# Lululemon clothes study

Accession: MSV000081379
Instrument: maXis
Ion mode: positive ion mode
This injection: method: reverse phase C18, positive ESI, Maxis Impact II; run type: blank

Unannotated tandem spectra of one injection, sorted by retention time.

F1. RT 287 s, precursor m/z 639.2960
Ion m/z: 639.2975 637.3814 636.3665 451.1948 441.2504 196.0832 161.1321 151.1203 123.0813 107.0852
Intensity: 100 24 19 21 14 16 13 13 15 14

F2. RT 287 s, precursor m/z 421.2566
Ion m/z: 421.2539 419.2812 419.2346 419.1943 405.2255 403.2506 307.2086 141.0888 119.0505 111.0752
Intensity: 100 13 25 12 19 14 10 14 12 11

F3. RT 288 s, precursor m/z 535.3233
Ion m/z: 535.3239 533.2996 518.3468 517.3290 393.2237 335.1823 333.2069 181.1152 143.1001 97.1045
Intensity: 100 40 24 26 28 29 29 22 19 19

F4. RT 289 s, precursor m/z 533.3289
Ion m/z: 516.3215 515.3245 497.3071 387.2367 373.2231 245.1394 213.1137 184.0738 183.1051 125.0950
Intensity: 46 96 54 59 100 65 43 42 45 43

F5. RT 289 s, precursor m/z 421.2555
Ion m/z: 421.2553 419.2423 403.2357 361.1959 227.1473 203.1223 191.1457 190.1805 173.0833 99.0394
Intensity: 100 20 12 10 9 9 11 10 9 11

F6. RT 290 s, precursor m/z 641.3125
Ion m/z: 641.3136 639.3509 639.2976 395.2091 335.2211 227.1308 219.0892 213.1114 189.1118 181.1183
Intensity: 100 15 15 18 30 19 15 24 15 18

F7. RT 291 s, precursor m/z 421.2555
Ion m/z: 421.2571 419.2741 419.2695 419.2368 419.1994 362.2344 264.1555 236.1342 139.0765 97.0638
Intensity: 100 26 14 24 15 12 12 12 13 12

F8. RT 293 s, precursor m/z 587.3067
Ion m/z: 571.3077 570.2975 569.2932 413.2123 399.2016 383.2110 231.1242 227.1289 213.1135 153.0829
Intensity: 29 31 100 45 68 33 31 90 71 30

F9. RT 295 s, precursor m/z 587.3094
Ion m/z: 587.3141 585.3095 584.3160 569.2957 409.2205 399.2000 397.2148 263.1639 245.1411 227.1289
Intensity: 69 60 90 100 41 41 48 40 55 58

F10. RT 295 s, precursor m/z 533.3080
Ion m/z: 533.3039 531.2950 513.3046 417.2215 401.2272 349.1149 277.0977 231.1328 183.1041 151.1082
Intensity: 100 73 81 48 42 52 43 40 40 62

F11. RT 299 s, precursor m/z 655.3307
Ion m/z: 655.3279 653.3419 619.3564 467.2284 355.1989 283.1559 228.1326 227.1277 211.0943 184.0706
Intensity: 100 23 8 11 9 10 9 9 13 8

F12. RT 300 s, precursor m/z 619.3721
Ion m/z: 619.3779 617.3632 617.2871 581.3344 425.2593 413.2167 350.2246 227.1264 167.1035 125.0966
Intensity: 100 61 30 27 29 28 28 71 28 40

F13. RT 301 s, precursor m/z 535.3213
Ion m/z: 535.3265 533.3058 377.2320 356.1869 321.1703 307.1864 291.1619 265.1105 251.1204 193.1208
Intensity: 38 100 37 39 38 45 44 36 34 34

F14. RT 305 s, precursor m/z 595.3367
Ion m/z: 593.3365 593.2921 452.2373 409.2613 407.2420 395.2701 269.1369 194.1503 86.0600 83.0496
Intensity: 100 55 29 23 23 21 20 23 20 23

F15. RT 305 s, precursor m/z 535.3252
Ion m/z: 533.3091 521.3188 520.2805 517.6990 308.1524 267.1595 193.1250 163.0747 109.0677 107.0761
Intensity: 100 34 47 33 46 40 39 55 48 33

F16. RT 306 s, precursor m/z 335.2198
Ion m/z: 335.2174 333.2010 333.1612 250.1271 241.1169 199.0954 183.1068 169.1168 143.1115 99.0860
Intensity: 100 30 17 19 16 18 22 17 17 16

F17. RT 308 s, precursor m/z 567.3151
Ion m/z: 567.3099 565.3672 565.3283 564.3791 564.3392 547.3442 280.1628 251.1363 182.0754 171.1056
Intensity: 100 64 77 36 35 33 37 51 35 32

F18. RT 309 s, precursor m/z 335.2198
Ion m/z: 335.2218 333.2436 325.1465 293.1293 288.1488 268.0890 263.0613 151.0838 135.0845 129.0544
Intensity: 100 32 27 34 31 27 29 30 26 31

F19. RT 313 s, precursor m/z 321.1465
Ion m/z: 321.1491 263.0791 245.0703 227.1251 227.0603 209.0473 171.1209 170.1204 155.0334 125.0946
Intensity: 49 98 57 35 68 42 31 40 31 100

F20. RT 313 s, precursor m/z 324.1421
Ion m/z: 324.1423 322.1480 312.1499 286.2281 277.1378 251.1200 245.2065 190.1169 163.1481 124.1139
Intensity: 100 22 27 22 35 27 25 35 22 22

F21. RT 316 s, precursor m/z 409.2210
Ion m/z: 409.2161 407.2403 377.2621 375.2691 318.1600 306.1519 228.1083 218.0730 211.1328 129.0881
Intensity: 100 35 33 34 37 37 33 36 54 33

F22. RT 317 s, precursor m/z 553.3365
Ion m/z: 553.3317 551.3767 551.3170 535.3582 424.2355 325.1569 281.1899 250.0514 245.1411 155.1173
Intensity: 100 51 78 29 30 31 35 31 41 32

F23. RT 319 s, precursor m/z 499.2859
Ion m/z: 499.2863 454.2508 453.2433 368.1099 343.1727 275.1736 191.0688 166.1255 165.0964 155.1068
Intensity: 100 60 73 34 41 43 33 36 33 36

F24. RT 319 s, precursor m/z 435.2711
Ion m/z: 435.2768 433.2227 263.1185 246.1438 218.1031 207.1361 193.0532 169.0981 137.0966 109.1010
Intensity: 100 44 31 30 33 29 35 37 30 34

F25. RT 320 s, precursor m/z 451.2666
Ion m/z: 451.2645 449.2828 449.2242 445.2297 437.3398 433.3043 263.1587 212.1064 211.0978 149.0954
Intensity: 90 46 22 24 29 22 100 28 34 21

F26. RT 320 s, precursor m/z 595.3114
Ion m/z: 595.3099 593.3829 593.3274 577.3811 575.2951 417.2388 407.2065 279.1302 175.1170 127.0846
Intensity: 100 16 29 24 18 16 20 15 16 17

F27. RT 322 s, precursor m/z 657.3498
Ion m/z: 639.3463 621.3234 469.2413 415.2314 397.2222 340.1157 339.1102 338.1076 337.1057 227.1289
Intensity: 48 29 62 51 36 36 100 75 63 59

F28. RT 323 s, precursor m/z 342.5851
Ion m/z: 283.0219 266.9927 265.0097 238.9983 212.9841 194.9750 163.0795 150.0648 149.0600 105.0336
Intensity: 38 14 11 17 19 13 17 12 100 60

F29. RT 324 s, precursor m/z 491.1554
Ion m/z: 476.1122 475.1065 389.0901 371.0802 335.0966 334.0968 285.0616 160.9897 149.0601 105.0337
Intensity: 5 17 6 9 12 100 5 7 24 12

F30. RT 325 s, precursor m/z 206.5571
Ion m/z: 197.0080 195.0532 190.1197 189.0859 181.1796 179.0042 164.9846 160.9906 105.0337
Intensity: 23 17 12 16 6 12 12 9 100

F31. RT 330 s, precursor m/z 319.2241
Ion m/z: 319.2243 317.3151 315.1584 299.2658 264.1674 245.0559 165.1279 161.0967 151.0469 121.1040
Intensity: 100 22 21 21 25 21 30 21 19 20

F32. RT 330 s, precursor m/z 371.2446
Ion m/z: 371.2416 362.1723 360.2030 307.1597 249.2207 193.0830 189.1116 127.1079 125.0975 97.1026
Intensity: 100 9 10 13 13 9 22 11 11 14

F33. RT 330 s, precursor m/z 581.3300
Ion m/z: 581.3283 579.3477 384.7217 299.1054 277.1803 267.1546 261.1400 235.1855 167.1069 161.0942
Intensity: 76 100 25 27 25 31 23 23 34 25

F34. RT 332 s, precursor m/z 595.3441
Ion m/z: 595.3502 593.3271 593.3187 587.7583 435.3109 435.2352 409.1887 407.2475 271.1830 249.1681
Intensity: 100 32 50 22 22 27 27 22 22 29

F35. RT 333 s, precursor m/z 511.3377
Ion m/z: 511.3425 509.2671 477.3477 467.2620 281.0706 209.0754 195.1007 183.0935 127.1276 119.0827
Intensity: 100 21 17 45 19 24 26 17 16 18

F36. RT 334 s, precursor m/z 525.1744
Ion m/z: 525.1765 523.3652 523.3247 397.7123 383.2353 360.1894 291.1979 263.1716 258.0983 151.0813
Intensity: 46 37 100 32 36 30 38 30 29 31

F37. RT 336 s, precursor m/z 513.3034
Ion m/z: 511.3401 467.2551 385.2414 227.1269 222.1116 221.2084 167.1043 145.0716 135.1144 100.0147
Intensity: 100 68 40 34 38 34 36 34 34 35

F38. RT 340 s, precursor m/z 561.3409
Ion m/z: 561.3345 559.3161 516.3357 423.2403 416.2339 291.1552 260.2144 173.0780 165.1078 119.0725
Intensity: 100 48 26 29 28 24 31 25 27 22

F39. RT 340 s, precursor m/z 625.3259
Ion m/z: 625.3214 623.3666 623.3368 604.3950 571.3184 364.1805 303.2185 255.1603 203.0688 127.0622
Intensity: 100 27 21 36 29 24 21 22 27 23

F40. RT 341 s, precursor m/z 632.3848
Ion m/z: 587.3578 415.2981 409.2449 353.2576 277.1720 273.1586 261.1500 259.0816 227.0901 184.0999
Intensity: 76 63 63 66 90 75 85 66 100 69

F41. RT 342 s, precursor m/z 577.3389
Ion m/z: 577.3323 575.3724 575.3188 371.2372 335.1841 309.1458 261.1049 228.1297 227.1303 97.0301
Intensity: 100 23 42 31 26 22 28 31 38 25

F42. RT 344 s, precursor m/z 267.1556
Ion m/z: 267.1581 259.1741 234.1177 202.0708 195.0749 153.0482 116.9952 109.0715 99.0808 95.0841
Intensity: 100 12 20 12 12 14 12 18 14 12

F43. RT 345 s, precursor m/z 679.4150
Ion m/z: 679.4149 677.3643 662.3876 516.3217 491.3152 470.3368 427.3151 337.1995 227.1328 133.0897
Intensity: 100 33 17 16 31 22 16 18 17 15

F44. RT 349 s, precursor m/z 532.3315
Ion m/z: 530.2740 413.2387 352.1429 335.1967 301.1797 293.2008 251.1234 227.1800 175.1414 123.0526
Intensity: 65 67 63 100 63 65 100 63 63 77

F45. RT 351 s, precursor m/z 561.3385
Ion m/z: 561.3424 559.3646 559.3246 541.3335 355.2938 311.1878 281.2077 245.1379 237.1052 227.1270
Intensity: 92 71 100 61 54 54 57 62 74 74

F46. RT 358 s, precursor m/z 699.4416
Ion m/z: 699.4449 697.4315 697.3885 511.3405 494.3472 337.2339 328.2205 303.1180 227.1299 213.1020
Intensity: 100 13 7 5 5 5 5 5 9 5

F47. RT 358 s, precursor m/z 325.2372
Ion m/z: 325.2357 309.2475 307.2579 230.1072 188.1563 181.1250 175.1435 152.0597 125.0923 109.0655
Intensity: 100 16 13 15 19 14 13 13 12 18

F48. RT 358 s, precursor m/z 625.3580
Ion m/z: 625.3547 623.3851 538.3083 482.3200 438.2736 401.2831 309.1670 269.1401 261.1888 137.0894
Intensity: 100 41 28 28 33 30 28 32 34 33

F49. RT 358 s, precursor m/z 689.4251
Ion m/z: 687.3998 654.4133 653.4122 483.3098 455.3166 449.3004 259.0817 227.1306 217.1216 189.1169
Intensity: 70 45 57 100 58 41 50 57 63 53

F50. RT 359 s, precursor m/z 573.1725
Ion m/z: 573.1743 571.3464 555.3768 555.3143 451.1232 381.0967 313.2771 233.0802 227.1276 189.0890
Intensity: 100 3 3 3 2 5 2 4 3 2

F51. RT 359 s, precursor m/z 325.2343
Ion m/z: 325.2359 321.2120 279.2321 243.1810 181.1199 177.1283 151.0765 142.1294 137.1384 93.0696
Intensity: 100 20 28 21 20 30 19 24 21 19

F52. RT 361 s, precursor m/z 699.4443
Ion m/z: 699.4480 697.4229 678.3934 651.3843 544.3830 441.2555 389.1962 259.1715 251.1521 95.0377
Intensity: 100 49 18 19 17 26 22 21 21 18

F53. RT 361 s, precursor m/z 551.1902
Ion m/z: 549.3367 548.3642 533.3345 402.7167 379.2423 365.1476 227.1293 193.0818 163.0772 149.0586
Intensity: 100 46 47 40 37 37 45 49 56 75

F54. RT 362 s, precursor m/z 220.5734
Ion m/z: 219.0654 218.0791 215.0219 209.0596 197.0858 197.0089 161.0859 133.0989 106.0407 105.0326
Intensity: 22 26 28 38 26 30 28 22 36 100

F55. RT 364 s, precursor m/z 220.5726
Ion m/z: 218.0715 216.0251 215.0225 209.0640 201.0049 179.0148 163.1048 163.0736 161.0957 105.0338
Intensity: 28 12 40 25 13 13 12 22 18 100

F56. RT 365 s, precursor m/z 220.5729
Ion m/z: 218.0695 215.0222 209.0648 203.1113 197.0113 189.0368 179.0024 130.9867 106.0364 105.0333
Intensity: 37 48 52 27 56 25 26 28 85 100

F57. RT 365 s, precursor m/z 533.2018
Ion m/z: 531.3687 521.1459 503.1324 399.1099 362.1302 351.1477 164.0796 163.0749 160.9895 105.0331
Intensity: 28 31 45 19 100 19 22 53 24 32

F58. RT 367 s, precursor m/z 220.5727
Ion m/z: 215.0234 209.0609 197.0108 180.0132 178.0547 164.1574 163.0584 160.9895 106.0376 105.0350
Intensity: 100 15 27 19 16 22 20 31 15 64

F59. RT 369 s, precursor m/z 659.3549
Ion m/z: 659.3572 644.4347 437.3362 417.3171 366.1364 365.1364 317.2050 235.1494 190.0954 137.0708
Intensity: 10 9 11 12 24 100 11 10 12 10

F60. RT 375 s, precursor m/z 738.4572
Ion m/z: 738.4462 736.4308 705.4311 466.9187 451.2256 429.7480 383.2474 205.1230 177.1127 133.0846
Intensity: 51 63 56 50 52 48 48 76 100 77

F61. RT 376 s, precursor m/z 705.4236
Ion m/z: 705.4180 703.4411 702.9322 693.8754 611.3303 573.3146 421.2159 245.1384 189.1163 175.0921
Intensity: 100 11 18 12 13 14 11 11 15 11

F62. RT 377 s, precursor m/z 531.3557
Ion m/z: 529.3484 529.3066 514.3441 513.3423 371.2433 343.2476 227.1278 201.1485 171.1033 125.0976
Intensity: 33 51 64 100 59 82 80 42 58 41

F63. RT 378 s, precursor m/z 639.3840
Ion m/z: 639.3856 637.3923 637.3599 636.8989 619.4207 403.2876 177.1111 161.1296 149.1317 137.1323
Intensity: 100 28 29 21 25 22 20 40 21 34

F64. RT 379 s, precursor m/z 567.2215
Ion m/z: 567.2208 521.9705 489.2895 445.1795 347.1136 323.2563 233.0844 201.0953 105.0598 101.0630
Intensity: 100 11 13 13 31 13 11 11 12 11

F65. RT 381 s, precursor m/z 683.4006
Ion m/z: 683.4097 681.4276 680.4295 680.4026 638.3583 637.3575 437.2122 236.1519 185.1146 127.1138
Intensity: 100 60 18 21 26 46 19 19 18 36

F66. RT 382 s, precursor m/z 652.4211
Ion m/z: 652.4202 650.3896 649.4486 429.2154 415.2535 276.1175 227.1292 184.0736 155.1275 125.0566
Intensity: 29 46 35 36 31 28 34 100 29 48

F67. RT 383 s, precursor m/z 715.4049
Ion m/z: 713.4651 713.4293 713.3969 679.4145 456.3779 455.3755 435.3184 231.1385 199.1349 171.1030
Intensity: 30 51 22 23 28 100 31 28 21 31

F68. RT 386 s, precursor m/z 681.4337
Ion m/z: 681.4280 679.4261 678.4331 365.2758 337.1069 205.1201 184.0736 161.0944 155.1457 126.1033
Intensity: 99 100 28 23 29 26 37 25 25 25

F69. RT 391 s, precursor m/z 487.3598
Ion m/z: 487.3584 485.3500 485.3190 446.2389 395.2064 383.1964 366.2126 205.1229 183.0988 99.0830
Intensity: 100 24 10 11 9 10 9 10 10 10

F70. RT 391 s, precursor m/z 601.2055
Ion m/z: 601.2037 598.4590 479.1640 471.2874 413.2467 381.0975 380.2197 239.1757 233.0753 89.0607
Intensity: 100 13 9 9 9 13 9 9 11 12

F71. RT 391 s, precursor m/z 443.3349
Ion m/z: 443.3351 424.7419 387.2847 313.2136 265.2454 207.1815 173.1000 111.0786 99.1206 97.0771
Intensity: 100 11 12 13 14 11 17 14 11 11

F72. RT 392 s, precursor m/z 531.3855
Ion m/z: 531.3854 529.3714 474.2361 345.1484 283.1671 276.1701 259.1198 255.1028 192.1268 177.1149
Intensity: 100 18 10 10 11 8 9 9 8 11

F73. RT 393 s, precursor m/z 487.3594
Ion m/z: 487.3611 485.3466 449.2599 405.2297 365.1613 231.1594 227.0599 209.1151 201.1491 85.1001
Intensity: 100 15 7 6 6 7 7 6 6 6

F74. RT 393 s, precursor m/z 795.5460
Ion m/z: 795.5421 793.4661 791.4724 549.3792 483.2908 470.2546 269.1593 265.1446 210.1040 191.1399
Intensity: 100 14 4 4 4 4 4 5 4 4

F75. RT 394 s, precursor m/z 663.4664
Ion m/z: 663.4650 661.4340 440.7571 391.3122 269.1593 267.1635 228.1535 184.0728 178.1154 133.1034
Intensity: 100 4 3 2 2 3 2 3 3 3

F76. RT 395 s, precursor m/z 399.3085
Ion m/z: 399.3088 336.2310 317.1025 304.2142 267.1505 234.1514 149.0929 127.0756 109.1028 109.0800
Intensity: 100 11 11 13 10 11 10 9 14 12

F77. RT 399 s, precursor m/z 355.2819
Ion m/z: 355.2795 337.2802 336.3007 335.2971 322.2800 245.1414 243.1158 221.0714 169.1574 99.0810
Intensity: 100 10 11 14 11 12 14 13 9 12

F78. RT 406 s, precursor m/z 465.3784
Ion m/z: 465.3727 305.1352 283.1768 271.2608 221.1318 177.1137 163.1175 133.0870 89.0649 89.0430
Intensity: 55 18 39 17 18 35 17 100 22 17

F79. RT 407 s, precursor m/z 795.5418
Ion m/z: 795.5414 793.5331 792.4929 791.5882 791.4734 464.2845 431.3098 343.1686 227.1353 175.1461
Intensity: 100 5 5 5 4 4 4 4 4 5

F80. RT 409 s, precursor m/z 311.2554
Ion m/z: 311.2518 292.2057 279.2298 258.2198 247.2517 211.1705 209.1006 125.1367 121.1041 97.0948
Intensity: 100 21 21 16 21 15 22 17 25 25

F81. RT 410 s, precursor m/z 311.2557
Ion m/z: 311.2538 297.1724 295.2222 268.1338 257.1962 217.1707 201.8582 182.1160 181.1203 139.1156
Intensity: 100 13 12 13 13 13 13 13 16 12

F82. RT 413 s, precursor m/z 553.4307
Ion m/z: 553.4241 551.3286 550.3372 481.3407 466.1357 424.2828 372.2348 371.2231 366.2280 325.2004
Intensity: 58 61 28 31 29 32 49 100 29 32

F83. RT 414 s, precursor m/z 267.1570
Ion m/z: 267.1599 251.1650 231.1358 182.1088 153.1226 122.0904 121.1022 99.0415
Intensity: 100 15 13 10 11 17 15 15

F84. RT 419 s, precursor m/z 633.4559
Ion m/z: 633.4534 631.4134 631.2093 630.4081 468.7612 333.1769 317.1745 247.1782 233.1680 213.1196
Intensity: 100 59 40 31 40 35 42 34 32 33

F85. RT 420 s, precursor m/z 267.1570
Ion m/z: 267.1551 250.1458 249.1641 237.2208 220.1010 203.1792 191.1811 175.0245 137.1334 109.0653
Intensity: 100 19 24 22 19 22 17 19 26 18

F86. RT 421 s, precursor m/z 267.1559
Ion m/z: 267.1586 258.8315 251.1865 209.1036 165.0948 141.0936 139.1112 137.0589 107.0862
Intensity: 100 18 23 24 23 20 23 29 27

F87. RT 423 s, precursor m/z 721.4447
Ion m/z: 721.4453 719.4656 719.4255 717.4476 691.2592 457.0218 379.2649 292.1614 257.1871 215.0210
Intensity: 70 100 62 37 41 36 46 41 39 39

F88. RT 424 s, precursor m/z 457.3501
Ion m/z: 457.3530 439.3358 437.3438 428.2953 423.1631 329.2925 285.2385 257.1712 165.1357 133.1011
Intensity: 100 46 25 24 27 25 29 28 30 27

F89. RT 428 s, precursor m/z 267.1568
Ion m/z: 267.1566 257.0213 249.2209 249.1392 167.1482 154.1813 99.9969 95.0842
Intensity: 100 18 21 17 23 24 4 21

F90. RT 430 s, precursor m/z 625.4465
Ion m/z: 625.4437 623.4642 607.4406 443.2610 437.3371 419.3272 393.3141 227.1800 215.1422 109.1112
Intensity: 100 36 38 33 61 42 31 31 32 30

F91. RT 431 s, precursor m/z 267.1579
Ion m/z: 267.1583 265.1334 251.1711 249.1521 249.1144 209.1097
Intensity: 100 7 12 9 8 8

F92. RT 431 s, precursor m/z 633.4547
Ion m/z: 633.4521 631.4222 484.9172 443.3497 426.3432 325.2401 300.2851 206.0968 185.1364 129.0884
Intensity: 100 48 18 13 14 15 23 14 14 14

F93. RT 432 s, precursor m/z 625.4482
Ion m/z: 625.4454 623.4001 608.4509 607.4286 438.3427 437.3428 419.3283 409.3901 249.1741 95.0855
Intensity: 100 29 31 48 56 40 54 29 34 38

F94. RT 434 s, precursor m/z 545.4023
Ion m/z: 545.4053 435.2849 383.2914 281.2202 260.1275 249.1046 175.0959 165.1281 161.1272 123.0359
Intensity: 100 13 13 15 14 13 16 19 15 14

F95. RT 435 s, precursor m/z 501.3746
Ion m/z: 501.3754 499.3711 371.0795 356.2915 305.1456 272.2357 220.0743 209.1188 182.1082 115.0710
Intensity: 100 25 11 14 11 12 16 19 12 11

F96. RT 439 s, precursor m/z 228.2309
Ion m/z: 228.2323 209.1554 174.1353 167.1379 164.0295 158.1105 139.1112 101.0611
Intensity: 100 15 20 7 26 25 19 18

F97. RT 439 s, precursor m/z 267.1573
Ion m/z: 267.1558 259.0493 249.2617 249.1582 227.2010 222.0228 123.0823
Intensity: 100 15 18 23 23 7 21

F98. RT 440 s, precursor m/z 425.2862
Ion m/z: 425.2865 339.3098 243.0570 229.1929 223.1373 197.2175 191.2119 191.0990 142.0250 101.0613
Intensity: 100 15 11 11 10 10 10 13 15 11

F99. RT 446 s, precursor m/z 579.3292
Ion m/z: 577.4083 505.2551 449.1937 262.9959 244.9819 235.0001 216.9912 207.0041 180.9884 162.9817
Intensity: 47 58 61 100 25 76 27 34 28 28

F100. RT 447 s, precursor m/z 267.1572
Ion m/z: 267.1566 249.1507 242.1916 232.0205 191.8540
Intensity: 100 16 20 25 4

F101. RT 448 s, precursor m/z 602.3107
Ion m/z: 602.3185 557.3630 487.3542 411.3209 331.1859 315.0952 263.1817 251.1207 243.1378 175.1330
Intensity: 100 67 73 75 71 77 75 77 67 90

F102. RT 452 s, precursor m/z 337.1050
Ion m/z: 337.1035 335.2573 335.1771 309.0795 303.3028 297.2731 163.1103 129.0884 101.0552 85.1039
Intensity: 100 15 24 17 31 17 18 17 19 17

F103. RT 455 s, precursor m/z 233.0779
Ion m/z: 233.0800 223.1316 216.1078 192.8706 188.0638
Intensity: 100 21 10 21 17

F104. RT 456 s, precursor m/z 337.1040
Ion m/z: 337.1064 326.7151 256.1291 255.1929 251.0897 213.1759 211.0297 201.1302 185.1586 95.0477
Intensity: 100 20 26 22 28 29 18 25 22 24

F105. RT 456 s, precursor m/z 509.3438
Ion m/z: 509.3485 507.3589 489.3755 449.1479 395.2950 343.2397 324.1787 270.3118 245.1360 211.0933
Intensity: 100 24 28 24 26 23 24 24 24 41

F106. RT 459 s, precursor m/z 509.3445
Ion m/z: 509.3454 361.1842 299.2883 241.2005 227.1711 195.0641 175.1117 133.0805 127.1093 97.0988
Intensity: 100 9 9 9 8 9 8 10 9 13

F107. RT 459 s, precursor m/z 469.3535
Ion m/z: 469.3536 467.4563 467.3672 202.1361 195.1447 195.1114 193.1303 175.0978 137.0543 83.0913
Intensity: 100 26 27 24 27 24 28 30 24 24

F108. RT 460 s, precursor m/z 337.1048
Ion m/z: 337.1068 335.2906 321.2627 319.2455 221.2260 211.0960 176.0754 157.1209 139.0389 89.0621
Intensity: 100 17 17 12 17 17 14 15 14 16

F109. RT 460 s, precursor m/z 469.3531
Ion m/z: 469.3522 467.5006 467.3416 313.2690 255.0622 176.1203 151.1087 109.1032 109.0637 95.0844
Intensity: 100 44 59 48 41 39 41 45 42 48

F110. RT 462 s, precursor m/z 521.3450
Ion m/z: 521.3462 518.3426 484.3517 472.1662 409.3177 313.2740 265.1788 265.1010 209.0800 159.0964
Intensity: 100 33 36 36 32 33 30 56 71 32

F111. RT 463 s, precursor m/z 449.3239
Ion m/z: 449.3228 279.2364 261.1915 256.9476 242.2003 233.1498 208.9941 201.1658 189.1599 129.0791
Intensity: 100 18 18 14 20 18 21 16 17 20

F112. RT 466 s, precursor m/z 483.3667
Ion m/z: 483.3714 481.3480 477.2787 437.2998 279.1578 227.1331 189.1158 125.0960 111.1178 97.1070
Intensity: 100 13 14 12 12 22 19 37 30 13

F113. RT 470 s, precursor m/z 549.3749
Ion m/z: 549.3778 547.3983 536.9933 490.3270 373.2094 319.8614 293.1709 271.2192 255.2308 163.0927
Intensity: 100 82 52 54 48 61 48 50 48 95

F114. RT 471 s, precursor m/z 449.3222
Ion m/z: 449.3239 428.2019 409.3224 237.1021 210.1018 191.1405 189.0455 138.1363 129.0569 83.0842
Intensity: 100 10 9 9 9 9 15 11 9 11

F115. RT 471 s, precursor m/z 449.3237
Ion m/z: 449.3223 438.0818 411.1730 395.3531 346.7972 313.0625 303.2602 244.9202 199.1490 163.1509
Intensity: 100 8 9 9 10 10 12 10 13 11

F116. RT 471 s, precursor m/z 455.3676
Ion m/z: 455.3648 395.3360 305.2105 221.1633 189.1575 171.1222 159.0084 137.1320 123.1156 95.0929
Intensity: 100 39 36 30 33 33 32 63 43 30

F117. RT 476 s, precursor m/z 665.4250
Ion m/z: 665.4268 663.4788 663.4293 491.3365 409.1934 302.2106 233.1701 223.1553 213.1705 95.0902
Intensity: 100 56 29 29 46 26 25 29 27 30

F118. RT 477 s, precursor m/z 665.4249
Ion m/z: 665.4252 663.4678 663.4482 505.3627 477.3414 409.2212 407.2094 173.0939 166.1382 95.0882
Intensity: 100 34 32 17 13 15 15 13 13 13
